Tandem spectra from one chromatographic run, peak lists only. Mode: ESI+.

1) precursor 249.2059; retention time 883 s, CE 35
100.9813 | 10; 114.8615 | 35; 116.9471 | 11; 133.0126 | 4; 137.0398 | 1; 147.1620 | 1; 154.9171 | 2; 173.0184 | 100;
175.0143 | 6; 189.1990 | 3; 193.0426 | 4; 205.0034 | 2; 206.9014 | 3; 207.8379 | 2; 208.8417 | 1; 231.1146 | 25

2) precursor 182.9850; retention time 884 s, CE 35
141.9285 | 100; 159.9069 | 1; 165.0889 | 1

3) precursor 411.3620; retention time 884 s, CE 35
145.1788 | 5; 157.1756 | 2; 164.8771 | 2; 185.0284 | 6; 187.2042 | 4; 191.1372 | 3; 213.0875 | 2; 231.2622 | 2;
233.1331 | 2; 239.2652 | 1; 297.2328 | 4; 301.1711 | 4; 307.6896 | 2; 315.1688 | 2; 322.2713 | 4; 342.1488 | 3;
355.1415 | 4; 372.1863 | 2; 377.1632 | 2; 385.4080 | 12; 386.6993 | 4; 395.3767 | 100; 398.8162 | 3

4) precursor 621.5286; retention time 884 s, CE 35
339.4104 | 86; 371.0724 | 100; 571.5655 | 73; 602.8595 | 86

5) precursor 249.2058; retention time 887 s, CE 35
114.9338 | 30; 117.0097 | 13; 135.0888 | 1; 155.2031 | 1; 161.0554 | 1; 173.0089 | 100; 175.0103 | 8; 189.1332 | 2;
193.2271 | 4; 203.0614 | 3; 208.1580 | 3; 216.9512 | 2; 228.9293 | 2; 231.0278 | 17; 238.9671 | 1; 239.9393 | 1

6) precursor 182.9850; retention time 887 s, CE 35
141.9292 | 100; 164.9716 | 1; 166.9587 | 1

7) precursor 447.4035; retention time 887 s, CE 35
132.9339 | 15; 175.1161 | 15; 254.9570 | 34; 296.8896 | 57; 313.1942 | 68; 341.3924 | 21; 391.7637 | 17; 401.7110 | 12;
406.0637 | 41; 411.4099 | 39; 419.1566 | 43; 427.1457 | 17; 429.4030 | 100; 442.3083 | 18; 445.8789 | 22

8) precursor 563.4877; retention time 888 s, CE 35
233.0181 | 15; 255.0990 | 100; 296.7581 | 16; 298.2414 | 15; 312.9994 | 74; 325.3696 | 37; 456.4605 | 19; 507.9985 | 23;
524.3505 | 23; 525.1374 | 15; 545.2259 | 19

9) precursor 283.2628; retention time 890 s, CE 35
95.0285 | 7; 108.9964 | 9; 113.1256 | 2; 121.1341 | 3; 123.0512 | 9; 133.0074 | 42; 134.9848 | 10; 149.0149 | 10;
157.1652 | 4; 158.8501 | 2; 163.0597 | 4; 169.1440 | 2; 170.0544 | 2; 177.0401 | 24; 192.1193 | 2; 195.1542 | 5;
224.9902 | 3; 239.1899 | 16; 241.1168 | 3; 241.7937 | 7; 247.2759 | 40; 250.1862 | 5; 250.9395 | 5; 255.0724 | 5;
265.2051 | 100; 267.0194 | 26; 267.9415 | 2; 281.2738 | 5

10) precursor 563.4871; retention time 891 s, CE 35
254.8588 | 27; 313.1734 | 100; 314.3663 | 22; 329.2145 | 20; 370.2863 | 17; 429.3536 | 13; 505.7147 | 46; 545.2597 | 20;
546.4324 | 19

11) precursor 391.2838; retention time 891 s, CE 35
149.0597 | 100; 150.0508 | 66; 151.1719 | 9; 196.1789 | 9; 223.1082 | 8; 225.2338 | 7; 260.3268 | 8; 261.2122 | 25;
279.1773 | 8; 280.1780 | 35; 351.1360 | 42; 360.0980 | 12; 374.3806 | 17; 375.2066 | 20; 378.3582 | 14

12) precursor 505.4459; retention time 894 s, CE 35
255.0854 | 36; 268.3039 | 11; 313.0617 | 100; 331.0416 | 12; 413.2411 | 17; 429.1396 | 19; 441.5255 | 14; 463.3249 | 28;
487.0030 | 17; 487.7406 | 12; 489.3532 | 19

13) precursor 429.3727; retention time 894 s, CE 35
147.0557 | 3; 159.1339 | 3; 162.9561 | 4; 176.9730 | 4; 205.0298 | 4; 211.1680 | 3; 217.1825 | 6; 225.1907 | 8;
229.0215 | 4; 233.1871 | 8; 235.0728 | 10; 247.2288 | 9; 259.2362 | 3; 275.2768 | 7; 289.3578 | 5; 299.7151 | 2;
301.2901 | 3; 303.3380 | 4; 313.1287 | 3; 327.1032 | 3; 339.3265 | 3; 383.6842 | 3; 386.3405 | 4; 411.2705 | 100;
414.0298 | 14

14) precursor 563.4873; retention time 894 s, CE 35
255.3201 | 20; 313.0571 | 66; 325.1265 | 47; 370.0200 | 31; 370.8813 | 100; 447.0975 | 27; 462.5643 | 23; 501.0145 | 22;
527.4423 | 29; 538.5204 | 30; 545.2752 | 37

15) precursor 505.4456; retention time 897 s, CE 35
158.9942 | 25; 255.1185 | 69; 271.2139 | 21; 282.3524 | 51; 310.2550 | 18; 313.1898 | 100; 362.8057 | 16; 371.2971 | 61;
409.1323 | 19; 463.9317 | 21; 474.2991 | 23; 487.1682 | 85

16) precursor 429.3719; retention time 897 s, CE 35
171.2182 | 1; 175.0608 | 9; 177.0680 | 5; 191.2229 | 3; 221.1187 | 4; 227.2543 | 2; 247.0788 | 3; 256.9986 | 2;
267.2322 | 3; 270.3157 | 3; 275.2492 | 6; 318.9938 | 3; 322.3335 | 3; 323.3701 | 4; 325.7526 | 3; 327.1721 | 4;
351.1885 | 3; 371.6789 | 4; 386.7520 | 2; 388.2226 | 2; 393.3691 | 18; 411.3918 | 100

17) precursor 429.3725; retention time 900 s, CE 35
162.9914 | 8; 165.1199 | 3; 175.1104 | 3; 177.1893 | 5; 183.0380 | 3; 189.1357 | 6; 193.0882 | 7; 202.0447 | 4;
221.2238 | 7; 224.9249 | 13; 231.0460 | 4; 235.2409 | 4; 247.1422 | 6; 253.2422 | 6; 261.3045 | 4; 270.1908 | 3;
278.8674 | 4; 289.3119 | 8; 297.3065 | 3; 313.2229 | 4; 323.1874 | 5; 326.9233 | 8; 356.3515 | 5; 411.4986 | 100

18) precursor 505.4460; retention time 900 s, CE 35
255.0100 | 100; 313.2034 | 82; 382.1283 | 13; 459.3385 | 14; 477.6665 | 49; 487.3632 | 57; 488.7871 | 16

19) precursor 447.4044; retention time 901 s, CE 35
135.1093 | 11; 141.0971 | 7; 229.2408 | 15; 235.2292 | 9; 251.2494 | 8; 255.0968 | 39; 299.9941 | 11; 313.2435 | 100;
323.1274 | 9; 376.6675 | 7; 401.2042 | 10; 419.1518 | 21; 429.4110 | 81

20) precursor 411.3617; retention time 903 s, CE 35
135.0030 | 10; 145.0758 | 14; 151.0303 | 15; 157.1236 | 24; 173.0468 | 6; 183.0351 | 11; 200.9778 | 6; 211.2150 | 8;
215.2475 | 5; 221.2062 | 12; 225.2576 | 13; 229.2168 | 7; 233.1052 | 4; 241.1908 | 10; 257.2365 | 4; 271.1278 | 8;
310.2281 | 6; 338.2206 | 6; 365.4076 | 5; 367.3275 | 6; 369.1132 | 6; 369.7928 | 22; 375.6950 | 7; 393.4599 | 100;
395.2600 | 6; 397.2267 | 4

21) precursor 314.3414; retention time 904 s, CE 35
99.8610 | 12; 110.9984 | 12; 177.2280 | 11; 195.1440 | 13; 198.2546 | 15; 212.2402 | 13; 254.0933 | 16; 268.2178 | 17;
269.2706 | 19; 273.0117 | 100; 282.0352 | 12; 304.7492 | 9

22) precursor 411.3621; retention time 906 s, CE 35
129.0649 | 13; 135.0277 | 4; 157.0273 | 17; 175.1690 | 14; 176.9902 | 4; 189.0034 | 8; 201.0814 | 5; 213.2550 | 4;
227.1850 | 6; 243.0001 | 9; 247.1856 | 4; 253.3040 | 9; 265.0772 | 4; 271.1461 | 22; 313.3373 | 5; 327.0162 | 5;
334.6772 | 5; 338.3006 | 4; 355.1612 | 4; 365.3849 | 10; 369.7191 | 9; 370.3680 | 11; 373.9378 | 8; 375.2537 | 9;
383.4612 | 23; 393.3952 | 100; 394.0721 | 8; 396.9357 | 8

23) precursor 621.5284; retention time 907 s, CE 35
255.0334 | 73; 257.0787 | 54; 313.1354 | 100; 371.3499 | 53; 557.3091 | 36; 563.1762 | 46; 576.3795 | 57; 603.2691 | 78

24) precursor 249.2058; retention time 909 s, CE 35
100.9261 | 7; 116.8642 | 17; 135.1522 | 2; 137.1227 | 3; 152.9830 | 1; 172.9375 | 100; 174.9251 | 7; 182.8970 | 1;
189.1511 | 2; 203.1370 | 2; 204.8315 | 7; 208.0928 | 3; 218.9039 | 1; 231.0487 | 22; 233.0954 | 2

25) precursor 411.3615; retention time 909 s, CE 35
129.1341 | 4; 131.1524 | 4; 149.0261 | 6; 161.0076 | 9; 163.2093 | 17; 174.9525 | 7; 177.1603 | 14; 183.0669 | 7;
213.2128 | 16; 215.1904 | 6; 229.1198 | 10; 232.8975 | 5; 243.1083 | 5; 253.2985 | 26; 257.2905 | 4; 262.2671 | 5;
267.1064 | 4; 271.2994 | 5; 275.3035 | 9; 310.3293 | 8; 327.4060 | 8; 353.3551 | 5; 369.0959 | 6; 370.3349 | 6;
375.4167 | 8; 382.7687 | 6; 393.4811 | 100; 405.1900 | 7

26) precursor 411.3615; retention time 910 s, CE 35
122.9852 | 18; 133.0250 | 20; 148.8899 | 18; 158.9494 | 32; 173.0795 | 85; 175.0775 | 16; 176.9495 | 14; 185.0107 | 37;
197.1854 | 22; 199.0313 | 18; 201.1069 | 37; 207.1710 | 40; 212.9919 | 22; 219.2411 | 36; 255.2776 | 100; 269.2575 | 68;
297.2503 | 85; 323.3641 | 32; 328.6874 | 36; 338.9361 | 29; 340.2540 | 21; 355.0447 | 16; 367.2740 | 27; 367.8894 | 18;
372.3203 | 18; 385.2925 | 32; 389.7789 | 29

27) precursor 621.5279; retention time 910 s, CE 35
233.0012 | 100; 475.0032 | 43; 557.8419 | 62; 602.9088 | 82; 613.1313 | 47

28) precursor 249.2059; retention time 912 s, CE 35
101.0125 | 2; 114.9597 | 35; 116.9690 | 14; 171.1410 | 1; 173.0350 | 100; 174.9331 | 11; 177.2290 | 1; 192.9879 | 5;
205.0994 | 3; 207.7657 | 5; 213.0931 | 1; 221.0787 | 3; 226.1039 | 3; 231.0970 | 27; 232.2818 | 2

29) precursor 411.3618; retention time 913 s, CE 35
138.1381 | 1; 158.8887 | 2; 186.9547 | 2; 190.9819 | 2; 192.9860 | 2; 199.1472 | 5; 201.1049 | 2; 221.2515 | 5;
233.0752 | 2; 255.2872 | 18; 259.2221 | 7; 274.1450 | 2; 283.2092 | 6; 288.9068 | 4; 296.7095 | 6; 301.1187 | 4;
339.2973 | 2; 339.9954 | 3; 350.9811 | 3; 367.1118 | 2; 368.0252 | 3; 385.4180 | 8; 390.6501 | 2; 395.4479 | 100

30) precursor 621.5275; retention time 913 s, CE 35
370.3864 | 36; 383.4299 | 65; 428.0035 | 36; 593.9028 | 100; 603.7208 | 84

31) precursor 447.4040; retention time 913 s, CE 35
132.9913 | 14; 197.0284 | 27; 213.0837 | 17; 229.0989 | 26; 255.1787 | 65; 313.3427 | 41; 315.2994 | 17; 323.3816 | 21;
385.8408 | 23; 401.9651 | 24; 411.4553 | 57; 426.9980 | 20; 429.3072 | 100; 429.9851 | 29; 430.9277 | 21; 436.9347 | 14

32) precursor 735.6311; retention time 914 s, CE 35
369.0526 | 100; 647.5793 | 32

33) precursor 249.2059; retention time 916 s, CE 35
101.1334 | 2; 114.9082 | 39; 116.9185 | 13; 160.9276 | 2; 172.9852 | 100; 178.0715 | 2; 189.1019 | 2; 202.9854 | 5;
205.1689 | 1; 207.0769 | 1; 207.9670 | 8; 208.7527 | 1; 213.9197 | 1; 218.9323 | 3; 221.1628 | 3; 231.0485 | 23;
239.8461 | 2

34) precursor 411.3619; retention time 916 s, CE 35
128.9301 | 3; 147.1816 | 2; 149.0803 | 7; 157.0708 | 5; 163.0800 | 6; 172.1298 | 2; 178.1348 | 2; 179.1232 | 4;
185.1679 | 2; 191.1504 | 2; 201.2126 | 6; 203.0072 | 3; 204.9646 | 2; 207.1408 | 4; 226.9776 | 4; 231.1675 | 2;
235.2300 | 2; 297.0872 | 6; 297.7542 | 2; 301.3271 | 3; 329.3375 | 2; 339.9794 | 3; 342.8033 | 5; 377.4360 | 2;
380.3120 | 2; 385.2380 | 10; 387.0669 | 9; 395.4530 | 100

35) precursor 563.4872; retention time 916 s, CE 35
235.2807 | 36; 254.9865 | 54; 291.0225 | 64; 311.3551 | 78; 371.3826 | 43; 381.3766 | 32; 500.5662 | 74; 504.3719 | 95;
521.8077 | 29; 538.7513 | 46; 545.3455 | 100

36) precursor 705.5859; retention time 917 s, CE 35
662.9100 | 100; 670.9980 | 45

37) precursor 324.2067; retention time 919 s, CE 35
212.1131 | 3; 268.1644 | 100; 279.0414 | 1

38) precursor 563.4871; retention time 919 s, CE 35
190.2438 | 33; 254.9720 | 43; 301.3693 | 25; 312.0874 | 25; 313.2235 | 78; 371.1528 | 100; 505.4403 | 31; 519.3829 | 51;
527.3293 | 61; 539.7487 | 31; 542.2795 | 36; 545.7287 | 33

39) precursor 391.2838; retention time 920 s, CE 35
148.9692 | 100; 149.9644 | 63; 166.8763 | 49; 198.9280 | 8; 217.9143 | 6; 260.9350 | 32; 278.9695 | 16; 280.0623 | 22;
304.0846 | 17; 306.3035 | 10; 317.2279 | 9; 332.7612 | 7; 347.8201 | 7; 351.1996 | 21; 365.1775 | 10; 370.4382 | 12;
374.2303 | 44; 375.1445 | 16; 378.8170 | 8

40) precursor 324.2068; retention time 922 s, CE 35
212.0816 | 4; 268.1183 | 100; 269.1566 | 48; 307.2877 | 1

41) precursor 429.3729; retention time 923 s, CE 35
149.0675 | 4; 155.0983 | 5; 163.1822 | 4; 187.0708 | 4; 193.1696 | 3; 195.0918 | 4; 201.1550 | 4; 203.1735 | 4;
215.2516 | 7; 221.1575 | 7; 227.2319 | 4; 229.2060 | 7; 233.2014 | 6; 249.1786 | 12; 255.1859 | 4; 271.2951 | 5;
295.2829 | 9; 301.1666 | 4; 313.3792 | 5; 315.3356 | 12; 371.4165 | 11; 382.1964 | 4; 383.2223 | 3; 393.4629 | 11;
398.8925 | 3; 408.8749 | 7; 409.9669 | 3; 411.4167 | 100

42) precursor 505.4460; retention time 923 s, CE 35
252.8919 | 12; 255.0030 | 100; 312.9082 | 61; 322.9735 | 9; 370.7703 | 19; 428.2603 | 12; 447.3478 | 15; 459.5155 | 7

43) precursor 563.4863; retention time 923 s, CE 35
174.8209 | 33; 255.1730 | 18; 282.0745 | 33; 517.1931 | 29; 527.2476 | 27; 535.3425 | 33; 545.4348 | 100

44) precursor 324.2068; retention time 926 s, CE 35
212.0985 | 4; 213.0782 | 1; 268.1336 | 100; 269.2282 | 42; 307.0805 | 2

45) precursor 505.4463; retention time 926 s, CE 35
255.1585 | 77; 282.1949 | 11; 311.3861 | 26; 313.0731 | 100; 382.1798 | 16; 486.7393 | 36; 487.7663 | 18; 488.8091 | 33

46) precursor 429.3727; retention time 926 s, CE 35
149.1600 | 18; 179.1982 | 17; 213.0421 | 11; 217.1556 | 11; 218.1449 | 13; 225.0770 | 11; 229.1819 | 34; 233.1636 | 25;
244.9062 | 27; 247.2201 | 39; 257.0905 | 18; 261.2127 | 14; 270.8889 | 9; 281.2220 | 10; 287.1639 | 21; 303.2116 | 13;
317.3502 | 13; 323.7627 | 28; 327.2917 | 30; 331.0821 | 13; 357.4431 | 10; 375.2283 | 23; 383.3988 | 62; 387.9337 | 34;
393.4356 | 100; 401.2602 | 56; 414.9262 | 13

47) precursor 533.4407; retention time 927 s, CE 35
217.2020 | 34; 283.3521 | 58; 308.0273 | 34; 365.3810 | 26; 477.0158 | 27; 487.0189 | 50; 500.9810 | 17; 515.2181 | 19;
516.1432 | 26; 524.1599 | 100

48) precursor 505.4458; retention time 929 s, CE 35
174.8836 | 19; 251.1810 | 21; 255.2622 | 18; 313.2036 | 100; 330.7777 | 18; 371.4476 | 29; 477.1810 | 35; 481.7641 | 43

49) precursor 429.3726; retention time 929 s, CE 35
144.9666 | 3; 179.0373 | 4; 188.9212 | 5; 195.0530 | 3; 199.1292 | 5; 202.9026 | 3; 215.2158 | 4; 217.2415 | 4;
223.0312 | 3; 247.1516 | 4; 254.9417 | 3; 271.1686 | 11; 273.3416 | 3; 275.0689 | 6; 285.2697 | 3; 299.1692 | 4;
316.3900 | 3; 327.3053 | 4; 333.3043 | 4; 357.9512 | 3; 367.7527 | 3; 383.3013 | 3; 387.8092 | 8; 408.4146 | 4;
409.4127 | 7; 410.8108 | 26; 411.5063 | 100; 415.2709 | 2

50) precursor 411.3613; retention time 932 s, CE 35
116.9393 | 5; 128.9819 | 5; 142.0772 | 5; 146.9030 | 5; 156.9674 | 24; 163.0803 | 14; 170.9488 | 5; 173.0428 | 6;
175.2059 | 9; 177.1853 | 12; 182.9323 | 8; 185.2237 | 7; 186.1033 | 6; 215.0464 | 7; 231.1169 | 6; 233.1791 | 7;
241.2800 | 4; 252.8640 | 5; 298.2288 | 7; 309.2162 | 5; 317.3769 | 5; 369.3697 | 6; 369.9991 | 4; 383.1802 | 11;
393.4364 | 100; 396.3614 | 6; 402.0854 | 4; 407.4564 | 7

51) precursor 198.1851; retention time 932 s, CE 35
66.8873 | 4; 68.9404 | 40; 72.0233 | 15; 80.9842 | 35; 81.8776 | 5; 82.9657 | 100; 83.9820 | 8; 85.8955 | 19;
92.9396 | 52; 94.9444 | 43; 97.0516 | 90; 99.0067 | 4; 99.9947 | 23; 105.9960 | 9; 107.0055 | 39; 109.0380 | 13;
111.0246 | 32; 114.0689 | 33; 120.9874 | 62; 125.0932 | 23; 128.0718 | 28; 135.0845 | 8; 142.0044 | 15; 156.1846 | 9;
156.9516 | 10; 163.1335 | 13; 165.9487 | 10; 180.1641 | 27

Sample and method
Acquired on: LTQ-FT (Thermo Fisher Scientific)
Sample: blank or medium control
Data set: LC-MS analysis of parsley
Accession: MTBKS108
